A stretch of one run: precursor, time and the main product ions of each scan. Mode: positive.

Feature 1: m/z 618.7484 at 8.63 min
* 615.7388   100
* 615.4055   64
* 616.0744   59
* 117.0955   40
* 175.1377   30
* 447.2958   26
* 389.2512   24
* 505.3371   22
* 616.4056   21
* 133.0898   15

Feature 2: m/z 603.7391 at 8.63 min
* 389.2544   100
* 117.0951   92
* 175.1356   79
* 447.2920   78
* 600.7266   74
* 601.0602   60
* 505.3369   48
* 115.0801   43
* 563.3773   43
* 157.1266   42

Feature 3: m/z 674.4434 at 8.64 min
* 674.4434   100
* 670.9582   29
* 671.4604   18
* 117.0951   14
* 447.2933   14
* 175.1361   11
* 389.2507   10
* 505.3319   9
* 563.3757   9
* 672.4090   8

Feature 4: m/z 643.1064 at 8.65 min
* 117.0950   100
* 389.2518   77
* 133.0897   77
* 447.2935   73
* 175.1375   71
* 505.3356   63
* 640.0848   61
* 640.4169   58
* 233.1768   47
* 177.1173   42

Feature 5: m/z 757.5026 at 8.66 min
* 757.5020   100
* 117.0952   10
* 447.2936   6
* 175.1376   6
* 389.2520   4
* 563.3719   4
* 737.4701   4
* 505.3311   4
* 157.1267   4
* 621.3851   4

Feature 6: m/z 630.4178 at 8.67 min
* 630.4158   100
* 355.0723   34
* 299.0647   18
* 447.2947   15
* 223.0675   14
* 389.2548   13
* 117.0939   13
* 285.0141   12
* 175.1368   12
* 133.0903   12

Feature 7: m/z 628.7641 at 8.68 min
* 117.0954   100
* 355.0724   100
* 223.0666   67
* 389.2514   62
* 447.2915   59
* 175.1366   53
* 299.0655   49
* 625.3960   46
* 505.3326   40
* 285.0136   38

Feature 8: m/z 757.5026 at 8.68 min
* 757.5022   100
* 117.0954   7
* 175.1376   7
* 389.2517   6
* 563.3394   5
* 447.2941   5
* 186.1287   5
* 505.3348   5
* 505.3031   5
* 737.4770   5

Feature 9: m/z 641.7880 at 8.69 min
* 639.4131   100
* 639.7469   86
* 640.0801   47
* 117.0950   34
* 389.2522   34
* 505.3346   33
* 175.1364   29
* 447.2916   28
* 563.3726   23
* 133.0897   20

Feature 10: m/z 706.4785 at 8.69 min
* 706.4691   100
* 175.1369   80
* 133.0908   80
* 117.0951   78
* 177.1155   45
* 703.7917   43
* 703.4561   38
* 157.1252   34
* 99.0839   33
* 233.1781   27

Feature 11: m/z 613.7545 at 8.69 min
* 117.0953   100
* 175.1370   91
* 389.2517   81
* 610.7329   80
* 447.2919   76
* 505.3337   74
* 611.0662   69
* 611.3951   64
* 133.0898   57
* 331.2117   56

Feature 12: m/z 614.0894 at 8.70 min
* 117.0947   100
* 389.2531   78
* 175.1367   72
* 447.2910   67
* 505.3343   66
* 563.3784   54
* 133.0896   50
* 611.3977   49
* 611.0697   45
* 610.7338   36

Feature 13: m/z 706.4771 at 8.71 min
* 117.0954   100
* 175.1363   88
* 133.0899   86
* 99.0840   67
* 177.1167   60
* 703.7943   56
* 157.1264   55
* 89.0645   54
* 703.4518   51
* 233.1792   50

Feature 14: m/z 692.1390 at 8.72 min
* 117.0950   100
* 133.0906   68
* 175.1373   65
* 505.3349   53
* 389.2538   53
* 689.1166   46
* 447.2943   45
* 115.0791   34
* 688.7811   34
* 233.1777   33

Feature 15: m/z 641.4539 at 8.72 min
* 639.7482   100
* 639.4137   91
* 117.0950   19
* 447.2951   18
* 175.1372   17
* 615.7392   14
* 505.3401   14
* 389.2522   14
* 638.3853   13
* 133.0905   12

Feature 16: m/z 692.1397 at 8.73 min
* 117.0953   100
* 175.1365   76
* 133.0900   58
* 115.0799   45
* 563.3776   42
* 447.2959   41
* 177.1161   41
* 157.1247   40
* 89.0636   38
* 621.4181   36

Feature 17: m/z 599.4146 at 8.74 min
* 117.0949   100
* 389.2530   58
* 505.3354   57
* 447.2929   57
* 596.3876   41
* 175.1372   37
* 133.0909   36
* 563.3788   34
* 331.2140   31
* 115.0791   29

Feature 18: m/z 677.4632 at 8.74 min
* 674.4445   100
* 117.0952   80
* 674.1069   58
* 674.7761   55
* 175.1356   53
* 133.0893   48
* 157.1258   38
* 87.0493   30
* 89.0635   30
* 115.0795   29

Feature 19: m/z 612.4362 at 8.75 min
* 610.0625   100
* 610.7346   87
* 389.2543   76
* 610.3944   74
* 447.2939   68
* 505.3366   61
* 117.0949   53
* 563.3721   52
* 175.1369   47
* 581.3528   40

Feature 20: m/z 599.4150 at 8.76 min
* 117.0950   100
* 389.2534   97
* 447.2957   93
* 175.1377   69
* 505.3352   65
* 563.3828   56
* 595.3705   43
* 537.3256   41
* 133.0904   38
* 596.3914   35

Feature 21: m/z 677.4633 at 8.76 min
* 117.0956   100
* 133.0906   90
* 674.4409   85
* 175.1371   73
* 674.1055   43
* 177.1155   42
* 89.0645   42
* 674.7812   41
* 233.1782   38
* 115.0795   38

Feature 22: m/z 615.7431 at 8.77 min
* 615.7425   100
* 447.2935   18
* 117.0956   18
* 389.2528   17
* 505.3326   15
* 563.3765   10
* 175.1374   9
* 133.0893   9
* 349.1878   8
* 331.2119   6

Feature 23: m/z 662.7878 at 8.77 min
* 659.7707   100
* 659.4343   79
* 133.0911   56
* 117.0960   50
* 660.0967   46
* 175.1385   46
* 99.0845   28
* 115.0792   26
* 660.4382   25
* 391.2314   25

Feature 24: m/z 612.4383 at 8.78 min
* 610.0630   100
* 610.3982   91
* 610.7344   47
* 447.2931   25
* 117.0954   24
* 389.2520   24
* 175.1367   22
* 505.3346   22
* 563.3747   20
* 331.2118   14

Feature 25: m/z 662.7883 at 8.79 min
* 117.0955   100
* 659.7692   83
* 659.4335   69
* 660.1010   60
* 133.0903   54
* 175.1368   52
* 115.0798   51
* 89.0650   48
* 177.1165   42
* 447.2949   39

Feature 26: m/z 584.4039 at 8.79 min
* 301.1580   100
* 389.2529   58
* 447.2952   58
* 299.1414   47
* 563.3801   37
* 117.0953   36
* 505.3366   32
* 133.0912   32
* 175.1355   28
* 581.3782   28

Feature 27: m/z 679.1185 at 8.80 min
* 679.1151   100
* 117.0954   11
* 175.1371   9
* 447.2963   8
* 133.0896   7
* 505.3325   7
* 677.4194   7
* 621.4203   6
* 177.1163   6
* 99.0851   5

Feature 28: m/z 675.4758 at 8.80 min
* 117.0949   100
* 673.4360   82
* 673.7739   80
* 133.0904   62
* 447.2939   51
* 175.1364   51
* 177.1162   46
* 505.3348   44
* 157.1268   40
* 89.0644   40

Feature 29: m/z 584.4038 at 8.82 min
* 389.2540   100
* 301.1566   96
* 447.2936   82
* 117.0954   80
* 175.1384   64
* 505.3387   63
* 299.1439   63
* 313.1998   55
* 563.3783   51
* 581.0469   46

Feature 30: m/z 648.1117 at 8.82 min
* 645.0942   100
* 117.0949   67
* 644.7562   62
* 645.4285   60
* 99.0854   36
* 175.1363   35
* 389.2523   33
* 133.0900   32
* 477.3044   32
* 89.0653   31

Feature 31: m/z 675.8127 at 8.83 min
* 673.7709   100
* 674.1064   71
* 673.4379   67
* 117.0952   55
* 389.2542   37
* 447.2937   34
* 175.1363   33
* 133.0903   31
* 505.3356   26
* 563.3796   25

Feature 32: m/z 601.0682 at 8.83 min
* 601.0642   100
* 389.2543   21
* 447.2957   15
* 117.0958   13
* 175.1380   12
* 505.3362   11
* 313.2015   10
* 563.3781   8
* 133.0904   8
* 99.0844   7

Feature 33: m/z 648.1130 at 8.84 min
* 117.0959   100
* 645.0906   80
* 644.7553   72
* 175.1361   62
* 133.0909   56
* 645.4249   53
* 99.0846   51
* 389.2561   42
* 89.0641   40
* 177.1173   38

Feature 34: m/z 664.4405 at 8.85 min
* 664.4396   100
* 117.0957   12
* 447.2929   10
* 175.1365   9
* 563.3774   8
* 133.0902   8
* 505.3323   8
* 389.2534   8
* 157.1264   5
* 144.0799   5

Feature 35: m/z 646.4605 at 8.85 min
* 644.7556   100
* 117.0947   80
* 447.2907   66
* 644.4205   64
* 175.1378   63
* 133.0905   54
* 389.2546   51
* 643.3902   46
* 505.3372   43
* 643.1647   41

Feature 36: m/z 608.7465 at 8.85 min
* 117.0956   100
* 447.2948   93
* 389.2524   85
* 505.3345   78
* 563.3732   62
* 175.1388   57
* 605.3974   50
* 133.0899   46
* 605.7412   43
* 606.3857   40

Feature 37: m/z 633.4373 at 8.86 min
* 630.4172   100
* 630.0808   80
* 175.1370   59
* 117.0962   54
* 630.7508   53
* 505.3351   38
* 631.9076   31
* 177.1168   30
* 133.0910   29
* 389.2542   28

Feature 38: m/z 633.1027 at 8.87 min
* 630.0821   100
* 117.0952   89
* 630.4165   66
* 175.1371   66
* 133.0898   54
* 630.7487   49
* 89.0644   46
* 505.3361   45
* 447.2900   44
* 99.0844   44

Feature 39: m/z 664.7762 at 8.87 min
* 664.7735   100
* 117.0956   20
* 447.2964   18
* 389.2524   16
* 505.3356   14
* 175.1378   13
* 563.3754   12
* 621.4234   12
* 133.0899   10
* 177.1164   10

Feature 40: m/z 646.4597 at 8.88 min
* 117.0956   100
* 644.7570   98
* 644.4205   92
* 447.2920   89
* 644.0853   78
* 133.0900   73
* 505.3335   62
* 389.2542   59
* 175.1367   57
* 393.2123   52

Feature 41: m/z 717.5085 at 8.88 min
* 117.0956   100
* 175.1369   75
* 713.8066   63
* 447.2940   58
* 389.2538   52
* 505.3351   46
* 563.3760   42
* 157.1257   41
* 679.4613   38
* 233.1784   38

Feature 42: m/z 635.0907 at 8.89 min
* 635.0883   100
* 117.0953   13
* 389.2512   10
* 447.2918   9
* 505.3325   8
* 133.0899   8
* 175.1366   7
* 632.1579   7
* 563.3746   7
* 632.4113   6

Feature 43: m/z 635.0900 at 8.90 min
* 635.0886   100
* 447.2907   12
* 117.0947   11
* 505.3334   11
* 175.1377   9
* 133.0892   9
* 563.3762   9
* 389.2526   9
* 99.0848   6
* 87.0484   6

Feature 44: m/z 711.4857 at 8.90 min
* 708.4631   100
* 117.0955   93
* 175.1366   79
* 133.0898   77
* 708.1315   71
* 115.0795   48
* 157.1261   46
* 708.7994   42
* 233.1790   37
* 709.4693   36

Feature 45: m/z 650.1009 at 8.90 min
* 650.0978   100
* 447.2964   20
* 505.3365   15
* 117.0958   13
* 563.3775   12
* 175.1363   12
* 389.2531   12
* 621.4180   10
* 440.2674   8
* 133.0904   7

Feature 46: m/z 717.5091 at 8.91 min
* 713.8028   100
* 117.0949   77
* 714.1413   59
* 175.1363   56
* 505.3362   48
* 447.2948   47
* 389.2536   45
* 563.3741   38
* 233.1768   32
* 157.1257   31

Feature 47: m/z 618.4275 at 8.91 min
* 615.4028   100
* 117.0959   94
* 615.7393   90
* 133.0904   85
* 389.2549   65
* 447.2929   64
* 175.1370   62
* 505.3332   61
* 616.0738   49
* 89.0645   44

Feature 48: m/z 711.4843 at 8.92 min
* 117.0955   100
* 133.0905   81
* 708.4648   66
* 175.1373   64
* 89.0640   58
* 157.1265   43
* 177.1154   43
* 115.0791   41
* 99.0849   39
* 233.1776   37

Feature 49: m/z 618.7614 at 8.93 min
* 447.2937   100
* 117.0954   89
* 175.1370   72
* 389.2557   66
* 505.3360   57
* 615.7427   56
* 615.4018   48
* 595.3688   42
* 133.0906   38
* 563.3755   36

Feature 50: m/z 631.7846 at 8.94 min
* 629.7476   100
* 629.4114   85
* 630.0779   68
* 117.0954   60
* 389.2499   56
* 447.2941   55
* 505.3333   53
* 175.1370   47
* 563.3755   41
* 621.4178   34

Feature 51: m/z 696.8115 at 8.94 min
* 117.0955   100
* 693.7891   80
* 693.4524   78
* 175.1372   74
* 133.0896   71
* 694.1206   70
* 177.1160   61
* 99.0855   48
* 115.0793   44
* 157.1269   43

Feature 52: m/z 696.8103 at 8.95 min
* 693.7891   100
* 117.0947   90
* 175.1380   80
* 133.0903   75
* 177.1158   62
* 693.4543   61
* 99.0849   55
* 115.0799   47
* 694.1255   45
* 89.0652   43

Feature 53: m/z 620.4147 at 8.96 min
* 620.4130   100
* 117.0951   13
* 447.2959   12
* 389.2549   9
* 175.1373   9
* 505.3357   7
* 133.0907   6
* 331.2117   5
* 563.3789   5
* 313.2021   5

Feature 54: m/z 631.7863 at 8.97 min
* 629.7440   100
* 629.4113   85
* 630.0797   54
* 447.2918   29
* 563.3768   28
* 117.0952   27
* 389.2538   26
* 505.3338   24
* 175.1368   20
* 349.1862   16

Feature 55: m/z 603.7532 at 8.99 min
* 117.0954   100
* 447.2964   81
* 389.2536   81
* 505.3373   65
* 600.7264   56
* 175.1361   56
* 563.3795   53
* 233.1782   48
* 133.0901   47
* 313.2029   47

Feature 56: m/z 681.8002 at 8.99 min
* 117.0952   100
* 679.4536   93
* 679.1207   92
* 678.7806   83
* 175.1371   74
* 133.0903   67
* 99.0850   60
* 177.1175   53
* 233.1801   48
* 157.1269   45

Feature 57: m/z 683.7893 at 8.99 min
* 683.7880   100
* 117.0956   10
* 133.0903   8
* 175.1377   7
* 681.4366   6
* 177.1165   6
* 99.0844   5
* 157.1282   5
* 505.3332   5
* 89.0647   5

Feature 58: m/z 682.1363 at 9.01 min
* 117.0955   100
* 175.1372   66
* 679.1141   58
* 678.7841   54
* 133.0898   53
* 679.4495   52
* 157.1250   47
* 447.2882   34
* 177.1165   33
* 115.0796   32

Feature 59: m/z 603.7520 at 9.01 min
* 389.2532   100
* 505.3370   83
* 117.0949   75
* 447.2936   74
* 563.3752   53
* 175.1358   45
* 432.2727   42
* 600.7308   39
* 600.3963   39
* 377.2173   37

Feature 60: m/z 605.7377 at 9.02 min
* 605.7377   100
* 447.2968   12
* 117.0951   11
* 389.2533   11
* 505.3373   9
* 563.3782   7
* 313.2007   6
* 175.1371   6
* 377.2200   5
* 461.2894   5

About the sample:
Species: Mus musculus
Acquired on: impact
Sample: extract: 50% methanol; latitude and longitude as deposited: 32.84 N, 117.26 W; material: feces; infection phase: post; method: LC-MS C18 positive ESI, maXis Impact; health: Chagas disease (infected); treatment: Trypanosoma cruzi infection (CL+Luc); time: day 35 post-infection
Repository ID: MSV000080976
